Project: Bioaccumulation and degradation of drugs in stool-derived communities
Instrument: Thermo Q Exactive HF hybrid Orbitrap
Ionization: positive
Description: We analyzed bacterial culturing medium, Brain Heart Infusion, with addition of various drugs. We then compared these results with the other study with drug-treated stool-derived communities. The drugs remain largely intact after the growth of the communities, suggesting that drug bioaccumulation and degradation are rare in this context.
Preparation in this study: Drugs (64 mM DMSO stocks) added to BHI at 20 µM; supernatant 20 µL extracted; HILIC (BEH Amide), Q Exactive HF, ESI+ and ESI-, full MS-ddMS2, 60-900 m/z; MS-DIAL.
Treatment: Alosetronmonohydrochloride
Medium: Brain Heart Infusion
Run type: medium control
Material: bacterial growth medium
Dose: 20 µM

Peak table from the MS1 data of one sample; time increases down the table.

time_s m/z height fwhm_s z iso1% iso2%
141 69.070 1.7e6 1 - - -
141 230.152 1.4e6 2 - - -
141 618.259 1.3e6 2 - - -
141 130.087 1.3e6 3 - - -
141 569.771 9.0e5 2 - - -
141 286.140 7.7e5 2 - - -
141 171.113 7.6e5 2 - - -
141 88.112 6.8e5 2 - - -
141 235.119 5.8e5 3 - - -
141 120.066 5.0e5 2 - - -
142 330.166 3.9e6 5 1 18 -
142 233.044 1.9e6 2 - - -
142 588.350 1.8e6 2 - - -
142 711.361 1.8e6 2 2 57 -
142 368.122 1.7e6 3 - - -
142 631.345 1.5e6 2 1 34 -
142 550.793 1.4e6 3 2 83 -
142 360.192 1.3e6 2 - - -
142 370.174 1.1e6 2 - - -
142 146.165 9.2e5 2 - - -
142 765.486 9.1e5 2 - - -
142 384.190 8.8e5 2 - - -
142 366.202 7.1e5 4 - - -
142 776.906 7.1e5 2 - - -
142 359.229 7.1e5 3 - - -
142 600.246 6.4e5 2 - - -
142 333.121 5.1e5 3 - - -
142 104.107 4.3e5 2 - - -
142 340.163 4.4e6 2 1 18 -
142 144.102 4.1e6 2 - - -
142 182.081 3.2e6 2 - - -
142 212.139 1.9e6 2 - - -
142 160.097 1.5e6 2 - - -
142 270.156 1.5e6 2 - - -
142 479.298 1.5e6 3 - - -
142 264.111 8.5e5 3 - - -
142 751.365 8.1e5 2 - - -
142 222.196 6.8e5 2 - - -
142 213.123 6.6e5 2 - - -
142 115.075 4.8e5 2 - - -
142 88.104 3.8e5 2 - - -
142 360.132 2.8e6 2 - - -
142 209.128 2.5e6 4 - - -
142 86.094 2.3e6 2 - - -
142 461.261 2.1e6 3 - - -
142 86.082 2.1e6 2 - - -
142 839.449 2.0e6 2 - - -
142 356.158 1.6e6 2 - - -
142 87.094 1.4e6 2 - - -
142 102.055 8.6e5 3 - - -
142 260.053 7.3e5 2 - - -
142 876.401 7.3e5 2 - - -
143 313.128 4.6e6 2 - - -
143 320.163 3.6e6 2 - - -
143 326.207 3.5e6 3 - - -
143 346.234 2.5e6 3 - - -
143 358.120 2.4e6 2 - - -
143 318.202 2.1e6 2 - - -
143 617.329 2.0e6 2 - - -
143 614.306 1.9e6 4 - - -
143 859.396 1.9e6 2 - - -
143 104.071 1.9e6 3 - - -
143 591.254 1.6e6 2 - - -
143 547.298 1.4e6 3 - - -
143 539.320 1.2e6 2 - - -
143 302.519 9.6e5 6 - - -
143 258.124 5.9e5 2 - - -
143 249.127 4.0e6 3 - - -
143 329.182 3.8e6 2 - - -
143 553.298 3.5e6 2 - - -
143 275.171 3.1e6 3 - - -
144 118.449 2.7e6 3 - - -
144 821.439 1.9e6 3 - - -
144 257.147 2.9e6 3 - - -
144 443.287 2.7e6 3 - - -
144 198.124 1.1e6 4 - - -
144 462.303 4.1e6 2 - - -
144 140.068 2.3e6 3 - - -
144 527.319 1.2e6 4 - - -
145 292.165 2.9e6 2 - - -
145 417.271 1.2e6 2 - - -
145 62.061 3.9e6 2 - - -
145 74.097 2.1e6 10 - - -
145 70.066 2.1e6 4 - - -
145 300.192 1.9e6 2 - - -
145 97.076 1.2e6 2 - - -
146 635.340 4.2e6 4 1 39 -
146 326.148 3.1e6 3 - - -
146 600.246 2.5e6 2 - - -
146 673.295 1.8e6 3 - - -
146 208.181 4.2e6 2 - - -
146 224.139 1.9e6 2 - - -
146 805.392 1.8e6 2 1 72 -
146 243.109 1.8e6 3 - - -
146 510.329 1.7e6 2 - - -
146 150.091 1.4e6 3 - - -
146 419.726 1.3e6 1 - - -
146 389.239 1.3e6 2 - - -
146 486.292 1.1e6 2 - - -
146 383.229 1.1e6 2 - - -
146 399.261 9.4e5 1 - - -
146 150.046 9.4e5 1 - - -
146 814.455 8.7e5 2 - - -
146 284.197 8.6e5 3 - - -
146 213.123 4.3e6 5 - - -
146 102.055 3.9e6 2 - - -
146 151.058 3.6e6 2 - - -
146 150.052 3.6e6 2 - - -
146 747.338 3.0e6 2 1 50 -
146 276.134 2.5e6 2 - - -
146 150.025 2.5e6 2 - - -
146 150.093 2.2e6 2 - - -
146 146.081 2.1e6 2 - - -
146 553.335 1.8e6 3 - - -
146 61.011 1.5e6 2 - - -
146 87.027 1.4e6 2 - - -
146 554.334 1.3e6 2 - - -
146 254.161 1.2e6 3 - - -
146 145.097 1.1e6 2 - - -
146 106.049 1.1e6 2 - - -
146 166.053 8.9e5 2 - - -
146 345.213 8.6e5 3 - - -
146 314.208 8.2e5 3 - - -
146 157.102 8.0e5 3 - - -
146 238.155 6.9e5 2 - - -
146 314.218 5.5e5 1 - - -
146 303.155 5.1e5 2 - - -
146 657.246 4.9e5 2 - - -
147 195.161 2.9e6 2 - - -
147 150.064 2.1e6 2 - - -
147 417.213 2.1e6 2 1 22 -
147 150.053 1.9e6 2 - - -
147 796.364 1.9e6 3 1 57 -
147 242.113 1.6e6 3 - - -
147 401.287 9.3e5 4 - - -
147 357.177 8.6e5 4 - - -
147 148.043 7.0e5 3 - - -
147 112.103 5.5e5 2 - - -
147 795.424 5.3e5 2 - - -
147 370.174 5.0e5 3 - - -
147 368.229 4.2e5 3 - - -
147 675.419 3.5e5 2 - - -
147 221.092 1.8e6 3 - - -
147 126.103 1.2e6 2 - - -
147 306.147 1.2e6 3 - - -
147 241.155 7.0e5 3 - - -
147 382.245 6.2e5 2 - - -
147 674.353 5.8e5 3 - - -
147 364.189 5.6e5 2 - - -
147 229.093 5.0e5 2 - - -
147 295.176 4.6e5 2 - - -
147 393.213 3.9e5 2 - - -
148 72.488 2.8e6 2 - - -
148 274.176 1.9e6 3 - - -
148 72.489 1.5e6 2 - - -
148 157.097 1.5e6 3 - - -
148 155.082 1.4e6 3 - - -
148 163.098 1.1e6 2 - - -
148 217.118 1.0e6 3 - - -
148 263.171 8.4e5 2 - - -
148 163.102 8.0e5 2 - - -
148 201.123 7.4e5 3 - - -
148 72.600 7.1e5 2 - - -
148 185.092 5.2e5 2 - - -
148 84.266 5.0e5 3 - - -
148 72.601 4.9e5 2 - - -
148 289.118 4.5e5 2 - - -
148 272.172 4.4e5 2 - - -
148 375.212 4.2e5 2 - - -
148 377.192 4.2e5 3 - - -
148 244.129 4.1e5 2 - - -
148 288.679 4.0e5 2 - - -
148 710.457 3.8e5 2 - - -
148 189.087 3.7e5 2 - - -
148 371.241 3.4e5 3 - - -
148 475.256 3.4e5 2 - - -
148 378.202 3.6e6 3 1 24 -
148 330.203 2.4e6 3 - - -
148 472.277 2.3e6 2 1 23 -
148 86.060 1.9e6 3 - - -
148 270.156 1.6e6 4 - - -
148 357.213 1.3e6 3 - - -
148 84.081 1.2e6 3 - - -
148 429.271 1.1e6 4 - - -
148 103.087 1.0e6 2 - - -
148 289.139 1.0e6 3 - - -
148 359.229 8.2e5 3 - - -
148 365.192 7.8e5 3 - - -
148 350.173 6.3e5 3 - - -
148 254.114 5.7e5 3 - - -
148 391.208 5.6e5 3 - - -
148 147.090 5.6e5 2 - - -
148 229.118 5.1e5 3 - - -
148 118.597 5.0e5 2 - - -
148 130.050 4.9e5 4 - - -
148 456.282 4.6e5 3 - - -
148 402.235 4.4e5 2 - - -
148 316.150 4.1e5 3 - - -
148 488.251 4.0e5 3 - - -
148 540.309 3.8e5 2 - - -
148 167.082 3.6e5 2 - - -
148 123.055 3.6e5 3 - - -
148 706.323 3.5e5 2 - - -
149 659.340 3.9e6 2 1 37 10
149 286.176 3.6e6 2 1 15 -
149 411.260 3.5e6 3 1 26 -
149 130.086 2.7e6 2 - - -
149 181.097 2.6e6 2 - - -
149 546.293 1.7e6 3 1 32 -
149 367.150 1.5e6 2 - - -
149 373.245 1.3e6 4 1 24 -
149 698.408 1.3e6 3 1 41 -
149 449.240 1.2e6 3 - - -
149 262.119 1.2e6 2 - - -
149 470.297 1.0e6 5 - - -
149 158.081 7.7e5 2 - - -
149 218.102 7.5e5 2 - - -
149 447.227 5.8e5 3 - - -
149 525.304 5.5e5 3 - - -
149 226.082 5.3e5 2 - - -
149 176.092 4.8e5 2 - - -
149 238.107 4.6e5 2 - - -
149 397.245 4.4e5 4 - - -
149 375.224 4.1e5 2 - - -
149 385.208 4.0e5 3 - - -
149 723.440 3.9e5 2 - - -
149 312.192 3.8e5 3 - - -
149 686.399 4.5e6 2 1 34 8
149 780.390 3.4e6 2 1 47 -
149 433.242 3.1e6 1 - - -
149 681.322 2.4e6 3 - - -
149 245.161 2.2e6 2 - - -
149 245.150 1.6e6 2 - - -
149 245.124 1.5e6 2 - - -
149 354.200 1.5e6 2 - - -
149 187.108 1.4e6 2 - - -
149 310.174 1.4e6 2 - - -
149 141.066 1.1e6 2 - - -
149 400.184 9.7e5 2 - - -
149 224.176 9.5e5 2 - - -
149 620.273 7.4e5 2 1 51 -
149 156.077 7.4e5 1 - - -
149 446.261 5.3e5 2 - - -
149 322.175 4.3e5 1 - - -
149 524.308 3.9e5 6 - - -
149 226.119 3.7e5 2 - - -
149 121.084 3.4e5 3 - - -
149 225.121 3.5e6 3 - - -
149 551.300 2.2e6 2 2 64 -
149 696.367 1.4e6 1 - - -
149 328.139 1.4e6 3 - - -
149 89.071 1.1e6 2 - - -
149 122.064 9.1e5 2 - - -
149 183.113 7.4e5 2 - - -
149 311.121 7.0e5 1 - - -
149 275.061 5.4e5 1 - - -
149 105.037 5.0e5 2 - - -
149 588.303 4.6e5 2 - - -
150 72.081 4.1e6 4 - - -
150 243.134 1.8e6 4 1 14 -
150 708.381 1.5e6 2 1 43 -
150 607.275 1.3e6 2 2 64 -
150 222.121 1.2e6 1 - - -
150 134.113 8.0e5 2 - - -
150 245.090 7.8e5 2 - - -
150 562.792 4.6e5 2 - - -
150 247.103 1.7e6 4 - - -
150 525.267 1.3e6 3 1 29 -
150 641.269 6.4e5 4 2 75 -
151 104.071 3.0e6 1 - - -
151 124.087 1.5e6 5 - - -
151 547.249 1.5e6 2 1 25 -
151 315.090 1.1e6 4 - - -
151 350.121 8.6e5 3 - - -
151 259.103 8.0e5 2 - - -
151 770.851 8.0e5 3 - - -
151 267.072 7.7e5 2 - - -
151 383.078 6.9e5 3 - - -
151 449.013 6.1e5 2 - - -
151 105.043 5.8e5 3 - - -
151 201.087 5.4e5 3 - - -
151 165.013 5.3e5 4 - - -
151 335.059 5.1e5 2 - - -
151 675.262 4.7e5 3 2 69 -
151 327.091 4.4e5 2 - - -
151 709.256 3.5e5 2 2 95 -
151 362.020 4.2e6 2 1 9 -
151 245.051 3.7e6 2 - - -
151 185.115 2.4e6 3 - - -
151 294.032 2.3e6 2 1 12 -
151 313.038 2.2e6 2 - - -
151 381.026 2.1e6 2 - - -
151 569.975 1.7e6 2 1 15 -
151 176.066 1.5e6 3 - - -
151 236.071 1.4e6 4 - - -
151 702.864 1.2e6 3 - - -
151 430.007 1.2e6 2 - - -
151 136.076 1.1e6 3 - - -
151 165.055 1.0e6 2 - - -
151 132.003 7.9e5 2 - - -
151 569.231 6.7e5 2 - - -
151 838.838 6.1e5 3 - - -
151 215.127 5.9e5 3 - - -
151 703.304 5.6e5 3 1 35 -
151 218.152 5.1e5 4 - - -
151 312.040 5.0e5 2 - - -
151 236.112 4.9e5 3 - - -
151 565.982 4.3e5 2 - - -
151 497.995 4.1e5 2 - - -
151 637.218 3.8e5 2 - - -
151 434.000 4.4e6 2 1 10 -
151 86.060 3.3e6 1 - - -
151 501.987 3.1e6 2 1 12 -
151 566.889 2.6e6 3 1 10 -
151 634.876 1.7e6 3 - - -
151 637.962 1.0e6 2 - - -
151 437.086 7.6e5 2 - - -
151 705.950 7.5e5 2 - - -
151 301.111 7.3e5 2 - - -
151 505.073 5.7e5 2 - - -
151 203.077 5.7e5 2 - - -
151 573.061 5.4e5 2 - - -
151 773.936 5.4e5 2 - - -
151 523.211 4.5e5 2 - - -
152 119.083 9.7e5 2 - - -
152 170.100 8.3e5 2 - - -
152 206.040 6.5e5 3 - - -
152 80.131 6.2e5 3 - - -
152 369.098 4.9e5 2 - - -
152 96.081 3.5e5 2 - - -
152 117.728 3.5e5 3 - - -
152 126.137 2.8e6 3 - - -
152 399.235 8.2e5 3 - - -
152 381.062 5.9e5 2 - - -
152 437.049 5.7e5 2 - - -
152 519.186 4.9e5 2 - - -
152 449.049 4.7e5 2 - - -
152 274.027 4.2e5 2 - - -
152 541.167 3.7e5 2 - - -
152 146.118 4.4e6 4 1 10 -
152 301.075 2.9e6 2 - - -
152 377.976 2.6e6 2 - - -
152 497.204 1.7e6 3 1 30 -
152 180.074 1.6e6 2 - - -
152 445.963 1.5e6 2 - - -
152 369.062 1.5e6 2 - - -
152 216.022 1.4e6 2 - - -
152 521.159 1.2e6 3 - - -
152 277.114 1.1e6 3 - - -
152 376.187 9.5e5 5 - - -
152 345.101 8.5e5 3 - - -
152 313.075 8.1e5 2 - - -
152 491.250 8.1e5 4 1 39 -
152 263.098 7.9e5 4 - - -
152 555.245 7.7e5 6 1 34 -
152 284.009 7.3e5 2 - - -
152 338.118 6.8e5 2 - - -
152 431.984 6.5e5 2 - - -
152 363.997 6.2e5 2 - - -
152 589.146 5.8e5 2 - - -
152 340.184 5.7e5 3 - - -
152 338.169 5.0e5 4 - - -
152 331.085 4.9e5 2 - - -
152 581.938 4.8e5 2 - - -
152 356.179 4.5e5 4 - - -
152 528.302 4.3e5 3 - - -
152 402.124 4.2e5 2 - - -
152 649.925 4.1e5 2 - - -
152 343.049 3.9e5 2 - - -
152 351.997 3.8e5 2 - - -
152 513.232 3.6e5 2 - - -
152 416.139 3.5e5 2 - - -
153 233.087 4.7e6 3 1 9 -
153 148.034 4.2e6 2 - - -
153 228.022 2.7e6 2 - - -
153 296.009 2.2e6 2 - - -
153 499.177 2.1e6 2 1 23 -
153 513.951 1.0e6 2 - - -
153 275.061 5.9e5 2 - - -
153 398.127 4.1e5 4 - - -
153 384.112 4.1e5 5 - - -
153 102.092 3.4e5 4 - - -
153 475.222 2.5e6 3 1 22 -
153 311.059 1.9e6 2 - - -
153 255.132 1.5e6 4 - - -
153 274.176 1.1e6 4 - - -
153 209.092 9.7e5 5 - - -
153 393.025 8.7e5 2 - - -
153 379.047 7.8e5 2 - - -
153 552.215 7.8e5 2 - - -
153 330.140 6.5e5 4 - - -
153 173.092 6.5e5 4 - - -
153 382.195 6.3e5 3 - - -
153 461.013 5.5e5 2 - - -
153 215.040 5.4e5 2 - - -
153 375.187 4.6e5 2 - - -
153 394.159 4.6e5 3 - - -
153 290.109 4.3e5 4 - - -
153 150.998 3.6e5 2 - - -
154 184.094 3.4e6 2 - - -
